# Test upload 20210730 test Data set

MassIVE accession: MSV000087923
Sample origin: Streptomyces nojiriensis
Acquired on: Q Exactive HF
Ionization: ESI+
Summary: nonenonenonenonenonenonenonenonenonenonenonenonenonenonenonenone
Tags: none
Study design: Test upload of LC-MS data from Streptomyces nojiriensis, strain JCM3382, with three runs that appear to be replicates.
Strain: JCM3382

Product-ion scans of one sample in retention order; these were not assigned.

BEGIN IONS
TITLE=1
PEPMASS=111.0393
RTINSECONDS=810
87.005 999
97.010 404
96.010 314
88.005 239
98.008 197
109.084 124
100.012 119
94.061 105
106.015 70
89.003 65
107.013 31
72.938 29
77.999 28
109.078 28
86.007 22
END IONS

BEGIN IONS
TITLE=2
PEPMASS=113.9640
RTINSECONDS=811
71.030 999
80.035 580
91.002 262
92.000 165
72.029 137
81.034 80
92.999 73
100.025 48
100.007 46
83.038 39
98.008 30
101.005 28
62.024 26
94.045 26
89.040 24
END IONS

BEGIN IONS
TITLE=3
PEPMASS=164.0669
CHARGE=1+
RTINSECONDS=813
100.025 999
118.035 371
142.967 192
82.014 147
102.022 122
101.025 115
123.040 107
140.030 69
121.958 62
119.036 52
123.955 48
141.051 48
120.032 45
142.025 22
END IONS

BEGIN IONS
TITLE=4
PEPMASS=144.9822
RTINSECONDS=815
88.024 999
79.018 670
121.966 576
122.019 462
123.964 223
97.029 123
56.966 113
62.930 77
120.024 61
124.015 61
70.013 55
144.982 48
90.020 42
103.956 41
97.008 40
111.995 37
102.990 29
81.015 26
64.928 21
END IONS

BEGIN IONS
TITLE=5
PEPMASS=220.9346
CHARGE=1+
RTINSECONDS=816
219.174 999
199.996 596
90.977 512
176.981 402
174.985 332
157.974 180
111.969 158
140.962 136
194.992 126
139.924 117
198.001 116
139.964 115
158.973 105
112.967 104
203.144 92
153.981 69
219.195 66
219.141 63
154.985 60
157.935 54
56.966 54
133.037 53
156.970 51
70.943 51
155.933 50
129.979 50
57.071 44
149.024 44
205.159 42
152.996 41
116.986 41
198.979 38
97.992 35
130.977 34
197.985 33
87.078 32
END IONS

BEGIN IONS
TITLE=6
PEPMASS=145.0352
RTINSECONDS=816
88.024 999
121.966 697
122.019 574
79.018 569
123.964 296
56.966 139
97.029 119
62.930 98
120.024 85
124.015 84
103.956 60
90.020 59
102.990 41
97.008 40
111.995 40
70.013 39
145.035 36
104.908 28
64.928 27
100.033 26
81.015 24
105.954 21
END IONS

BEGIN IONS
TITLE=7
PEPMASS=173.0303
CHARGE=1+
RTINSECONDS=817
150.014 999
122.019 410
148.977 384
132.004 242
130.966 217
171.149 137
89.071 105
148.019 85
125.961 80
97.008 75
107.951 65
130.008 60
99.003 60
173.030 59
127.989 54
72.045 50
120.024 48
88.953 41
89.940 39
145.035 36
151.018 34
83.086 26
154.907 26
68.953 26
117.970 23
104.009 21
END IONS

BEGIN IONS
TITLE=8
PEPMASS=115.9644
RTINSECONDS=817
71.030 999
80.035 381
72.029 185
92.000 176
91.002 156
92.999 137
81.034 62
100.025 51
83.038 44
114.092 33
62.025 33
101.005 20
END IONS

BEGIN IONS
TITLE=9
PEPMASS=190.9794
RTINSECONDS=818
128.019 999
105.963 464
107.960 249
149.953 195
146.030 184
167.963 135
151.950 114
129.020 111
110.009 108
151.035 95
169.960 69
100.025 66
149.018 47
121.966 24
159.117 23
END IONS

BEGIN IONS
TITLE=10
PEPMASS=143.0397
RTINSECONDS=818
88.024 999
79.019 635
121.966 259
122.019 195
97.029 134
56.966 88
120.024 73
70.013 55
62.930 25
90.020 24
103.956 24
END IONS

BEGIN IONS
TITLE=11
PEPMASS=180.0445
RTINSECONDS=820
56.966 999
116.972 787
97.992 711
139.988 640
116.002 345
98.962 67
140.996 62
178.122 52
148.962 50
140.068 42
134.013 42
140.951 42
113.964 38
139.018 36
155.975 35
115.012 34
111.969 29
178.159 28
171.978 22
137.079 22
END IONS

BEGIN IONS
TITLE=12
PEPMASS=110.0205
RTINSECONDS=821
93.058 999
108.081 725
87.005 597
96.010 239
97.010 226
88.005 137
94.061 115
98.007 66
89.002 47
100.012 38
106.015 37
86.007 33
END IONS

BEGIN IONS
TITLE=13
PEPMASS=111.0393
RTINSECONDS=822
87.005 999
97.010 483
96.010 390
88.005 264
98.007 186
94.061 144
109.084 132
100.011 129
89.002 118
106.015 102
86.007 37
72.938 35
77.999 33
105.015 24
106.009 23
107.013 22
93.058 22
END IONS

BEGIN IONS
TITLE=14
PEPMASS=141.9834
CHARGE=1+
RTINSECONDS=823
88.024 999
79.019 630
97.029 140
56.966 92
120.024 67
70.013 43
118.968 20
END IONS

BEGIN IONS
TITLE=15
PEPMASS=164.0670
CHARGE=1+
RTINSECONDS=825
100.025 999
118.035 451
142.967 198
102.022 135
82.014 122
101.026 120
123.040 103
140.030 70
121.958 68
141.051 62
119.036 59
120.033 58
123.955 44
124.041 22
94.066 21
END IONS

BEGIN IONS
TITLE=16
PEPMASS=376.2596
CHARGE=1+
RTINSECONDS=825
376.259 999
302.185 120
90.977 119
293.186 70
292.202 31
73.065 31
358.248 25
328.031 20
294.187 20
303.190 19
75.048 18
92.925 17
323.134 16
END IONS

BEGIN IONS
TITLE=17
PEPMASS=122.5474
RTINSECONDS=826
88.024 999
79.019 733
56.966 357
97.029 102
70.013 67
END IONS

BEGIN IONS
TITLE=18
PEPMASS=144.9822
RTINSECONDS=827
88.024 999
79.019 595
121.966 531
122.019 396
123.964 223
97.029 128
56.966 106
62.930 71
120.024 59
70.013 56
124.015 55
144.982 49
103.956 47
90.020 40
97.008 33
111.995 32
64.928 26
102.990 26
81.015 25
END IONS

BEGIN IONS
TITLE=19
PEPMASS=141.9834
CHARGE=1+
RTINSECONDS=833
88.024 999
79.018 605
97.029 142
56.966 86
70.013 53
120.024 40
END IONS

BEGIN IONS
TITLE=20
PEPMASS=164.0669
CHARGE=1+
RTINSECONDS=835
100.025 999
118.035 438
142.967 195
101.025 130
102.022 124
82.014 121
123.040 121
120.033 67
121.958 56
119.036 56
141.051 55
140.030 49
123.955 41
END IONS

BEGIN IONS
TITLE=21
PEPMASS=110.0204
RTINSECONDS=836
93.058 999
108.081 732
87.005 605
97.010 264
96.010 227
88.005 180
94.061 118
98.008 67
100.011 48
89.002 37
86.007 29
106.015 27
END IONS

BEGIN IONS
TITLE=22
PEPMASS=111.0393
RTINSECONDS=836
87.005 999
97.010 613
96.010 386
88.005 351
98.008 255
94.061 157
109.085 144
100.012 130
89.003 90
106.015 70
107.013 58
72.938 40
93.058 31
94.055 31
77.999 26
109.078 25
END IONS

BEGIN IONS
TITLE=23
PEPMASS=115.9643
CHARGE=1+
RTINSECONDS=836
71.030 999
80.035 376
72.029 179
92.000 156
91.002 150
92.999 114
81.034 72
100.025 56
83.038 53
62.024 36
114.092 30
94.046 24
END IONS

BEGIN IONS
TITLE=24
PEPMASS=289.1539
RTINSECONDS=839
90.977 999
134.033 122
220.935 119
149.019 59
133.102 36
226.926 34
234.872 33
249.158 29
112.991 25
58.973 22
END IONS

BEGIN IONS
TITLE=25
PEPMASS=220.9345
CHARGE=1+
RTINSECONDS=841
219.174 999
199.997 494
176.981 411
90.977 393
174.985 204
111.968 167
140.961 130
158.972 125
198.001 123
203.143 114
139.924 106
139.963 104
112.967 90
157.974 90
205.158 80
157.934 77
194.991 70
153.980 59
129.979 55
156.970 50
155.975 50
116.002 49
137.923 44
135.033 41
57.071 41
97.992 37
163.075 37
175.960 36
102.939 33
139.973 32
155.934 32
96.972 28
END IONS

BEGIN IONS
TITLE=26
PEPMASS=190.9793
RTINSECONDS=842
128.019 999
105.963 421
107.960 208
146.030 200
149.953 187
167.963 135
110.009 110
129.020 106
151.950 102
151.035 91
169.960 62
100.025 57
149.021 41
105.004 23
121.966 23
147.031 22
169.990 20
END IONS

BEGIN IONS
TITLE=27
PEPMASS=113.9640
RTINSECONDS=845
71.030 999
80.035 585
91.002 254
92.000 146
72.029 134
81.034 81
92.999 68
100.025 56
100.007 47
83.038 40
98.008 28
101.005 27
62.024 26
89.040 26
94.045 22
END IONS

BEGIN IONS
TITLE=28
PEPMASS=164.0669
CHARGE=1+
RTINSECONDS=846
100.025 999
118.035 483
142.967 205
101.025 142
102.022 128
82.014 124
123.040 122
119.036 73
141.051 66
140.030 63
121.958 55
120.032 55
123.955 41
124.041 24
142.026 21
84.012 21
END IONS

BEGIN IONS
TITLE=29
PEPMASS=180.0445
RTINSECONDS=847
56.966 999
116.972 939
139.988 714
97.992 665
116.002 337
98.962 76
140.996 67
148.962 63
178.122 51
140.068 47
140.951 41
139.018 41
134.013 37
113.964 36
155.975 35
171.977 29
115.012 28
111.969 24
178.158 23
125.972 20
END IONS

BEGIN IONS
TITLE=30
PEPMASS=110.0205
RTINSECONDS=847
93.058 999
108.081 738
87.005 573
97.010 248
96.010 179
88.005 135
94.061 124
98.008 86
100.011 54
89.002 47
86.007 33
106.015 32
END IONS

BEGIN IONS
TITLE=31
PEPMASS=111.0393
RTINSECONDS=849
87.005 999
97.010 497
96.010 322
88.005 256
98.008 203
94.061 142
109.084 125
100.012 106
106.015 87
89.003 70
107.013 49
72.938 39
86.007 32
90.948 27
60.045 22
77.999 22
END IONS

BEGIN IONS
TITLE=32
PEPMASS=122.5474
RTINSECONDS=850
88.024 999
79.018 754
56.966 364
97.029 90
70.013 69
END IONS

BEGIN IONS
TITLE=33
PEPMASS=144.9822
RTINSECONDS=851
88.024 999
79.018 571
121.966 570
122.019 352
123.964 225
97.029 119
56.966 112
62.930 72
124.015 60
70.013 51
144.982 49
103.956 49
120.024 44
90.020 35
102.990 34
111.995 30
64.928 29
97.008 29
81.015 23
END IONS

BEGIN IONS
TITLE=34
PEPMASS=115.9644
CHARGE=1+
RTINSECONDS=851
71.030 999
80.035 370
72.029 181
92.000 153
91.002 140
92.999 119
81.034 69
100.025 49
83.038 44
62.024 32
114.092 32
94.045 24
END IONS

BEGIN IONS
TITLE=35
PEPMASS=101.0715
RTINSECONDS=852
60.045 999
59.061 600
56.966 143
88.024 87
79.019 54
61.040 42
61.049 29
101.071 29
END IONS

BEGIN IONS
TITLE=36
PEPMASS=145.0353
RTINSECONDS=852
88.024 999
121.966 884
79.019 876
122.019 527
123.964 366
56.966 144
62.930 112
103.956 90
70.013 90
124.015 85
102.990 75
97.029 71
120.024 65
90.020 57
64.928 40
81.015 38
145.035 38
97.008 37
105.954 36
111.995 34
104.908 24
END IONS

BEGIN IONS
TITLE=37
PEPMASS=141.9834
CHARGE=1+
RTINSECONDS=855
88.024 999
79.019 589
97.029 140
56.966 88
70.013 62
120.024 44
END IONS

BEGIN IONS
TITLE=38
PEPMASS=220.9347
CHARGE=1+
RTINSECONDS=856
219.174 999
199.997 469
90.977 316
176.981 253
174.985 228
111.969 182
158.973 160
203.144 141
157.974 135
139.964 130
140.962 122
112.967 91
194.991 77
198.002 74
156.971 73
139.924 69
129.979 60
219.195 56
56.966 53
153.981 51
82.946 45
157.934 44
205.160 44
133.038 42
198.979 41
116.002 40
151.966 38
186.924 38
163.039 37
149.024 37
146.069 36
130.979 32
END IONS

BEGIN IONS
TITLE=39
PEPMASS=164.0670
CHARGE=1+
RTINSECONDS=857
100.025 999
118.035 448
142.967 222
101.025 121
82.014 119
102.022 117
123.040 104
141.051 70
121.958 62
119.036 59
120.033 53
140.030 51
123.955 41
142.026 21
END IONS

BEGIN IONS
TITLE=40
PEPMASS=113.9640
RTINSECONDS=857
71.030 999
80.035 557
91.002 238
92.000 151
72.029 141
81.034 81
92.999 72
100.025 57
83.038 46
100.007 41
98.008 30
62.024 29
89.040 23
101.005 22
94.046 21
END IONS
